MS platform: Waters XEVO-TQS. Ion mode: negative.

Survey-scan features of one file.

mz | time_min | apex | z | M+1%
138.050 | 1.42 | 8.8e6 | - | -
137.718 | 1.42 | 7.6e6 | - | -
137.984 | 1.42 | 7.5e6 | - | -
168.775 | 1.42 | 4.6e6 | - | -
61.904 | 1.45 | 3.8e6 | - | -
169.174 | 1.45 | 3.2e6 | - | -
134.991 | 1.45 | 3.0e6 | - | -
134.925 | 1.45 | 2.4e6 | - | -
183.007 | 1.45 | 2.3e6 | - | -
137.917 | 1.49 | 9.6e6 | - | -
169.041 | 1.49 | 4.3e6 | - | -
138.316 | 1.49 | 3.8e6 | - | -
265.005 | 1.49 | 3.3e6 | 3 | 54
265.072 | 1.49 | 2.7e6 | - | -
264.872 | 1.49 | 2.6e6 | - | -
264.939 | 1.49 | 2.3e6 | - | -
168.442 | 1.52 | 5.0e6 | - | -
138.117 | 1.55 | 7.8e6 | - | -
138.250 | 1.55 | 5.0e6 | - | -
168.841 | 1.55 | 3.9e6 | - | -
150.886 | 1.55 | 3.2e6 | - | -
165.317 | 1.55 | 3.2e6 | - | -
265.205 | 1.55 | 2.8e6 | - | -
266.934 | 1.55 | 2.7e6 | - | -
404.197 | 1.55 | 2.5e6 | - | -
137.651 | 1.59 | 7.6e6 | - | -
165.250 | 1.59 | 4.6e6 | - | -
61.771 | 1.59 | 4.2e6 | - | -
264.673 | 1.59 | 2.6e6 | - | -
586.083 | 1.59 | 2.5e6 | - | -
264.806 | 1.59 | 2.4e6 | - | -
168.575 | 1.62 | 4.7e6 | - | -
168.376 | 1.62 | 3.5e6 | - | -
61.638 | 1.62 | 3.0e6 | - | -
62.170 | 1.62 | 2.8e6 | - | -
151.950 | 1.62 | 2.8e6 | - | -
264.739 | 1.62 | 2.6e6 | - | -
61.505 | 1.62 | 2.5e6 | - | -
164.984 | 1.66 | 1.1e7 | - | -
121.092 | 1.66 | 3.5e6 | - | -
61.572 | 1.66 | 3.3e6 | - | -
62.104 | 1.66 | 3.1e6 | - | -
120.693 | 1.66 | 2.9e6 | - | -
121.026 | 1.66 | 2.8e6 | - | -
164.718 | 1.69 | 1.1e7 | - | -
165.184 | 1.69 | 7.4e6 | 3 | 29
61.838 | 1.69 | 4.1e6 | - | -
168.509 | 1.69 | 3.7e6 | - | -
61.705 | 1.69 | 3.6e6 | - | -
120.627 | 1.69 | 2.3e6 | - | -
120.893 | 1.72 | 3.0e6 | - | -
120.760 | 1.72 | 2.9e6 | - | -
164.918 | 1.76 | 8.7e6 | - | -
137.518 | 1.76 | 7.3e6 | - | -
138.183 | 1.76 | 6.5e6 | - | -
179.016 | 1.76 | 3.3e6 | - | -
164.851 | 1.79 | 1.0e7 | - | -
164.585 | 1.79 | 9.6e6 | - | -
165.051 | 1.79 | 7.2e6 | - | -
338.757 | 1.79 | 5.5e6 | 3 | 84
338.890 | 1.79 | 5.4e6 | 3 | 74
338.824 | 1.79 | 4.8e6 | - | -
325.390 | 1.79 | 4.2e6 | 3 | 47
120.826 | 1.79 | 2.8e6 | - | -
188.061 | 1.79 | 2.3e6 | - | -
165.117 | 1.82 | 7.1e6 | - | -
310.627 | 1.82 | 5.9e6 | - | -
339.023 | 1.82 | 5.0e6 | 3 | 81
338.691 | 1.82 | 4.0e6 | - | -
310.494 | 1.82 | 3.6e6 | - | -
178.817 | 1.82 | 2.6e6 | - | -
132.863 | 1.82 | 2.6e6 | - | -
310.959 | 1.86 | 1.1e7 | 3 | 61
324.991 | 1.86 | 8.1e6 | 3 | 94
311.026 | 1.86 | 8.0e6 | 3 | 46
324.725 | 1.86 | 7.8e6 | - | -
311.092 | 1.86 | 7.2e6 | - | -
310.760 | 1.86 | 6.7e6 | - | -
310.693 | 1.86 | 6.4e6 | - | -
324.592 | 1.86 | 5.8e6 | - | -
324.526 | 1.86 | 5.7e6 | - | -
310.560 | 1.86 | 4.9e6 | - | -
338.957 | 1.86 | 4.8e6 | 3 | 90
232.685 | 1.86 | 3.7e6 | 3 | 63
324.459 | 1.86 | 3.1e6 | - | -
121.159 | 1.86 | 2.9e6 | - | -
296.860 | 1.86 | 2.8e6 | - | -
296.927 | 1.86 | 2.8e6 | 3 | 73
296.993 | 1.86 | 2.5e6 | - | -
165.649 | 1.86 | 2.5e6 | - | -
265.138 | 1.86 | 2.5e6 | - | -
150.753 | 1.86 | 2.5e6 | - | -
325.922 | 1.86 | 2.4e6 | - | -
212.933 | 1.86 | 2.4e6 | - | -
324.792 | 1.89 | 9.0e6 | 3 | 82
325.058 | 1.89 | 8.9e6 | - | -
310.893 | 1.89 | 7.8e6 | 3 | 92
324.858 | 1.89 | 7.6e6 | 3 | 94
324.925 | 1.89 | 7.6e6 | 3 | 85
310.826 | 1.89 | 6.8e6 | 3 | 94
324.659 | 1.89 | 6.2e6 | - | -
338.624 | 1.89 | 4.0e6 | - | -
338.491 | 1.89 | 3.2e6 | - | -
178.617 | 1.89 | 3.1e6 | - | -
178.551 | 1.89 | 2.7e6 | - | -
338.558 | 1.89 | 2.5e6 | - | -
178.750 | 1.89 | 2.3e6 | - | -
232.153 | 1.92 | 7.5e6 | - | -
339.156 | 1.92 | 4.2e6 | - | -
326.055 | 1.92 | 3.1e6 | - | -
297.193 | 1.92 | 2.7e6 | - | -
151.085 | 1.92 | 2.3e6 | - | -
311.425 | 1.96 | 3.2e6 | - | -
187.396 | 1.96 | 2.9e6 | - | -
151.019 | 1.96 | 2.5e6 | - | -
296.528 | 1.96 | 2.3e6 | - | -
232.751 | 1.99 | 3.2e6 | - | -
188.127 | 1.99 | 2.4e6 | - | -
232.086 | 2.02 | 1.1e7 | 3 | 23
187.595 | 2.02 | 4.4e6 | - | -
231.820 | 2.06 | 1.3e7 | - | -
231.621 | 2.06 | 1.2e7 | - | -
231.421 | 2.06 | 9.2e6 | - | -
168.708 | 2.06 | 4.8e6 | - | -
168.642 | 2.06 | 4.4e6 | - | -
232.818 | 2.06 | 3.4e6 | - | -
182.940 | 2.06 | 3.2e6 | - | -
178.684 | 2.06 | 2.8e6 | - | -
195.310 | 2.09 | 8.4e6 | - | -
187.329 | 2.09 | 3.7e6 | - | -
232.286 | 2.09 | 3.6e6 | - | -
187.795 | 2.09 | 3.3e6 | - | -
231.887 | 2.12 | 1.1e7 | 3 | 32
231.687 | 2.12 | 1.1e7 | - | -
231.488 | 2.12 | 1.0e7 | - | -
137.851 | 2.12 | 7.4e6 | - | -
198.036 | 2.12 | 6.4e6 | - | -
231.288 | 2.12 | 6.3e6 | - | -
186.731 | 2.12 | 3.6e6 | - | -
187.994 | 2.12 | 3.6e6 | - | -
187.662 | 2.12 | 3.4e6 | - | -
231.754 | 2.16 | 1.3e7 | - | -
197.637 | 2.16 | 1.2e7 | - | -
232.020 | 2.16 | 1.2e7 | - | -
197.571 | 2.16 | 1.2e7 | - | -
195.842 | 2.16 | 1.1e7 | - | -
197.903 | 2.16 | 1.0e7 | - | -
231.355 | 2.16 | 8.8e6 | - | -
137.784 | 2.16 | 8.1e6 | - | -
197.172 | 2.16 | 7.2e6 | - | -
199.300 | 2.16 | 5.5e6 | - | -
187.529 | 2.16 | 4.4e6 | - | -
187.728 | 2.16 | 3.7e6 | - | -
201.495 | 2.16 | 3.0e6 | - | -
197.105 | 2.16 | 2.8e6 | - | -
231.222 | 2.16 | 2.4e6 | - | -
197.504 | 2.19 | 1.4e7 | - | -
231.953 | 2.19 | 1.2e7 | - | -
197.438 | 2.19 | 1.1e7 | - | -
197.305 | 2.19 | 1.1e7 | - | -
197.970 | 2.19 | 1.0e7 | - | -
231.554 | 2.19 | 9.2e6 | - | -
195.177 | 2.19 | 7.7e6 | - | -
199.632 | 2.19 | 6.8e6 | - | -
199.233 | 2.19 | 5.4e6 | - | -
187.462 | 2.19 | 3.4e6 | - | -
187.928 | 2.19 | 3.1e6 | - | -
232.884 | 2.19 | 2.7e6 | - | -
201.827 | 2.19 | 2.5e6 | - | -
201.628 | 2.19 | 2.3e6 | - | -
195.775 | 2.22 | 1.3e7 | - | -
197.704 | 2.22 | 1.3e7 | - | -
195.576 | 2.22 | 1.1e7 | - | -
195.243 | 2.22 | 7.7e6 | - | -
199.766 | 2.22 | 7.3e6 | - | -
199.898 | 2.22 | 5.9e6 | - | -
199.433 | 2.22 | 5.5e6 | - | -
200.031 | 2.22 | 5.1e6 | - | -
199.366 | 2.22 | 4.5e6 | - | -
187.861 | 2.22 | 3.5e6 | 3 | 49
197.837 | 2.26 | 1.3e7 | - | -
199.699 | 2.26 | 7.6e6 | - | -
199.832 | 2.26 | 6.0e6 | - | -
201.894 | 2.26 | 2.8e6 | - | -
183.073 | 2.26 | 2.3e6 | - | -
197.371 | 2.29 | 1.1e7 | - | -
196.041 | 2.29 | 8.3e6 | - | -
108.988 | 2.32 | 4.1e6 | - | -
110.651 | 2.36 | 3.6e6 | - | -
255.628 | 2.39 | 1.4e7 | - | -
255.562 | 2.39 | 1.3e7 | - | -
255.429 | 2.39 | 1.2e7 | - | -
256.160 | 2.39 | 2.8e6 | - | -
108.456 | 2.39 | 2.5e6 | - | -
255.495 | 2.42 | 1.4e7 | - | -
221.379 | 2.42 | 2.6e6 | - | -
110.385 | 2.42 | 2.6e6 | - | -
257.158 | 2.46 | 8.2e6 | - | -
221.712 | 2.46 | 3.1e6 | - | -
221.978 | 2.46 | 2.4e6 | - | -
432.793 | 2.49 | 3.9e6 | - | -
221.911 | 2.49 | 3.5e6 | - | -
219.384 | 2.49 | 3.1e6 | - | -
219.583 | 2.52 | 3.9e6 | - | -
219.450 | 2.52 | 2.6e6 | - | -
255.695 | 2.56 | 1.3e7 | - | -
108.323 | 2.56 | 2.4e6 | - | -
219.716 | 2.59 | 3.2e6 | - | -
429.468 | 2.59 | 2.9e6 | - | -
221.645 | 2.59 | 2.7e6 | - | -
110.917 | 2.63 | 4.0e6 | - | -
429.534 | 2.66 | 9.3e6 | - | -
431.330 | 2.66 | 4.5e6 | - | -
430.798 | 2.69 | 4.8e6 | 3 | 109
434.123 | 2.69 | 3.6e6 | - | -
433.259 | 2.69 | 3.5e6 | 3 | 64
429.601 | 2.73 | 1.5e7 | 3 | 123
431.796 | 2.73 | 1.1e7 | 3 | 104
255.163 | 2.73 | 6.3e6 | - | -
431.197 | 2.73 | 5.9e6 | 3 | 104
403.332 | 2.73 | 5.1e6 | - | -
433.059 | 2.73 | 4.4e6 | 3 | 65
219.650 | 2.73 | 3.2e6 | - | -
430.133 | 2.76 | 1.9e7 | 3 | 40
430.067 | 2.76 | 1.8e7 | 3 | 55
429.867 | 2.76 | 1.6e7 | 3 | 109
431.729 | 2.76 | 1.5e7 | 3 | 95
429.800 | 2.76 | 1.4e7 | - | -
431.995 | 2.76 | 1.4e7 | 3 | 60
429.734 | 2.76 | 1.4e7 | - | -
431.862 | 2.76 | 1.1e7 | 3 | 129
431.663 | 2.76 | 1.0e7 | - | -
430.998 | 2.76 | 7.2e6 | - | -
219.849 | 2.76 | 4.6e6 | - | -
110.518 | 2.76 | 3.2e6 | - | -
433.126 | 2.76 | 2.8e6 | - | -
219.916 | 2.76 | 2.7e6 | - | -
403.665 | 2.79 | 1.9e7 | 3 | 110
403.598 | 2.79 | 1.8e7 | - | -
401.537 | 2.79 | 1.5e7 | - | -
429.667 | 2.79 | 1.5e7 | 3 | 121
431.596 | 2.79 | 8.7e6 | 3 | 123
432.660 | 2.79 | 4.9e6 | 3 | 101
432.926 | 2.79 | 3.4e6 | - | -
374.137 | 2.79 | 3.2e6 | - | -
433.857 | 2.79 | 2.9e6 | - | -
219.517 | 2.79 | 2.6e6 | - | -
433.791 | 2.79 | 2.4e6 | - | -
401.803 | 2.83 | 2.7e7 | 3 | 103
401.670 | 2.83 | 2.7e7 | 3 | 112
401.736 | 2.83 | 2.6e7 | 3 | 102
403.864 | 2.83 | 2.5e7 | 3 | 73
401.603 | 2.83 | 2.5e7 | 3 | 119
403.931 | 2.83 | 2.4e7 | 3 | 82
403.731 | 2.83 | 2.2e7 | 3 | 97
403.532 | 2.83 | 1.6e7 | - | -
402.867 | 2.83 | 8.5e6 | 3 | 90
439.909 | 2.83 | 6.6e6 | - | -
439.776 | 2.83 | 6.2e6 | - | -
439.843 | 2.83 | 6.1e6 | - | -
430.865 | 2.83 | 6.0e6 | - | -
405.793 | 2.83 | 5.3e6 | 3 | 83
405.859 | 2.83 | 3.8e6 | 3 | 100
221.446 | 2.83 | 3.2e6 | - | -
433.924 | 2.83 | 2.4e6 | 3 | 109
401.869 | 2.86 | 2.7e7 | 3 | 89
403.798 | 2.86 | 2.0e7 | 3 | 102
412.044 | 2.86 | 1.4e7 | - | -
255.961 | 2.86 | 1.1e7 | - | -
411.579 | 2.86 | 1.0e7 | 3 | 115
412.111 | 2.86 | 1.0e7 | - | -
411.712 | 2.86 | 9.5e6 | - | -
411.645 | 2.86 | 9.3e6 | - | -
449.951 | 2.86 | 6.8e6 | - | -
401.470 | 2.86 | 6.4e6 | - | -
412.709 | 2.86 | 3.8e6 | - | -
375.933 | 2.86 | 3.8e6 | 3 | 54
434.057 | 2.86 | 3.2e6 | - | -
375.733 | 2.86 | 2.9e6 | 3 | 89
373.605 | 2.86 | 2.6e6 | - | -
422.153 | 2.89 | 1.6e7 | 3 | 41
411.845 | 2.89 | 1.3e7 | 3 | 90
255.828 | 2.89 | 1.3e7 | - | -
411.978 | 2.89 | 1.3e7 | 3 | 88
449.885 | 2.89 | 9.0e6 | 3 | 97
257.956 | 2.89 | 8.7e6 | - | -
449.752 | 2.89 | 7.2e6 | 3 | 130
449.685 | 2.89 | 6.2e6 | - | -
439.709 | 2.89 | 5.3e6 | - | -
373.672 | 2.89 | 4.2e6 | 3 | 58
374.071 | 2.89 | 4.1e6 | - | -
374.270 | 2.89 | 4.0e6 | - | -
373.871 | 2.89 | 3.5e6 | - | -
375.800 | 2.89 | 3.5e6 | 3 | 68
413.374 | 2.89 | 3.2e6 | 3 | 117
221.845 | 2.89 | 3.1e6 | - | -
413.507 | 2.89 | 3.1e6 | - | -
168.974 | 2.89 | 2.5e6 | - | -
137.518 | 2.89 | 2.5e6 | - | -
414.438 | 2.89 | 2.4e6 | - | -
375.534 | 2.89 | 2.4e6 | 3 | 107
421.953 | 2.93 | 1.7e7 | 3 | 85
257.357 | 2.93 | 1.6e7 | - | -
421.887 | 2.93 | 1.6e7 | 3 | 94
421.754 | 2.93 | 1.4e7 | 3 | 122
450.151 | 2.93 | 8.8e6 | - | -
374.204 | 2.93 | 4.5e6 | - | -
441.971 | 2.93 | 3.9e6 | 3 | 53
450.683 | 2.93 | 3.3e6 | 3 | 81
373.938 | 2.93 | 3.3e6 | - | -
440.508 | 2.93 | 3.1e6 | - | -
451.281 | 2.93 | 3.0e6 | - | -
373.805 | 2.93 | 2.9e6 | - | -
221.579 | 2.93 | 2.8e6 | - | -
384.179 | 2.93 | 2.5e6 | - | -
450.018 | 2.96 | 1.0e7 | - | -
414.172 | 2.96 | 4.8e6 | - | -
413.574 | 2.96 | 3.4e6 | - | -
375.999 | 2.96 | 3.4e6 | - | -
219.783 | 2.96 | 3.1e6 | - | -
137.651 | 2.96 | 2.9e6 | - | -
373.539 | 2.96 | 2.5e6 | - | -
421.820 | 2.99 | 1.6e7 | - | -
421.687 | 2.99 | 1.5e7 | 3 | 116
421.621 | 2.99 | 1.2e7 | - | -
255.362 | 2.99 | 1.1e7 | - | -
164.785 | 2.99 | 9.4e6 | - | -
604.172 | 2.99 | 3.9e6 | - | -
393.623 | 2.99 | 3.1e6 | - | -
383.913 | 2.99 | 2.7e6 | - | -
158.932 | 2.99 | 2.6e6 | - | -
258.488 | 2.99 | 2.4e6 | - | -
604.106 | 2.99 | 2.4e6 | - | -
164.652 | 3.03 | 9.7e6 | - | -
255.229 | 3.03 | 9.1e6 | - | -
258.089 | 3.03 | 6.3e6 | - | -
547.910 | 3.03 | 2.7e6 | - | -
548.309 | 3.03 | 2.6e6 | - | -
547.844 | 3.03 | 2.5e6 | - | -
394.221 | 3.03 | 2.5e6 | - | -
158.467 | 3.03 | 2.5e6 | - | -
162.590 | 3.06 | 2.4e7 | - | -
160.994 | 3.06 | 2.2e7 | - | -
255.296 | 3.06 | 1.4e7 | - | -
257.490 | 3.06 | 1.2e7 | - | -
255.894 | 3.06 | 1.1e7 | - | -
257.224 | 3.06 | 1.1e7 | - | -
164.452 | 3.06 | 9.7e6 | - | -
256.027 | 3.06 | 7.3e6 | - | -
219.983 | 3.06 | 3.0e6 | - | -
603.973 | 3.06 | 2.7e6 | - | -
162.391 | 3.09 | 2.3e7 | - | -
255.761 | 3.09 | 1.3e7 | 3 | 33
164.386 | 3.09 | 9.2e6 | - | -
136.853 | 3.09 | 5.7e6 | - | -
221.512 | 3.09 | 2.8e6 | - | -
162.125 | 3.09 | 2.6e6 | - | -
164.519 | 3.13 | 9.8e6 | - | -
158.533 | 3.13 | 3.0e6 | - | -
133.196 | 3.13 | 2.7e6 | - | -
158.866 | 3.13 | 2.3e6 | - | -
450.151 | 3.16 | 2.9e7 | - | -
449.752 | 3.16 | 2.4e7 | 3 | 111
439.976 | 3.16 | 1.3e7 | 3 | 85
440.175 | 3.16 | 1.2e7 | - | -
430.067 | 3.16 | 1.1e7 | - | -
439.776 | 3.16 | 1.1e7 | 3 | 94
429.934 | 3.16 | 1.1e7 | 3 | 84
450.483 | 3.16 | 9.4e6 | 3 | 86
439.709 | 3.16 | 9.3e6 | 3 | 112
450.949 | 3.16 | 9.3e6 | 3 | 57
439.643 | 3.16 | 9.1e6 | - | -
429.867 | 3.16 | 9.1e6 | - | -
430.133 | 3.16 | 8.8e6 | - | -
449.552 | 3.16 | 5.8e6 | - | -
431.064 | 3.16 | 5.6e6 | - | -
430.665 | 3.16 | 4.6e6 | 3 | 60
441.173 | 3.16 | 4.2e6 | 3 | 60
430.732 | 3.16 | 4.1e6 | - | -
441.971 | 3.16 | 3.9e6 | - | -
440.508 | 3.16 | 3.8e6 | 3 | 71
430.865 | 3.16 | 3.7e6 | 3 | 105
432.660 | 3.16 | 3.0e6 | - | -
441.638 | 3.16 | 2.8e6 | - | -
432.860 | 3.16 | 2.6e6 | - | -
421.953 | 3.19 | 4.7e7 | 3 | 74
421.887 | 3.19 | 4.3e7 | 3 | 87
421.754 | 3.19 | 4.1e7 | 3 | 89
421.820 | 3.19 | 3.9e7 | 3 | 117
421.687 | 3.19 | 3.7e7 | 3 | 113
449.951 | 3.19 | 2.7e7 | 3 | 79
450.018 | 3.19 | 2.7e7 | 3 | 58
449.885 | 3.19 | 2.3e7 | 3 | 101
449.818 | 3.19 | 2.0e7 | - | -
449.685 | 3.19 | 1.9e7 | - | -
411.845 | 3.19 | 1.7e7 | 3 | 111
411.911 | 3.19 | 1.7e7 | 3 | 77
411.778 | 3.19 | 1.7e7 | 3 | 100
411.712 | 3.19 | 1.6e7 | 3 | 116
401.869 | 3.19 | 1.6e7 | 3 | 83
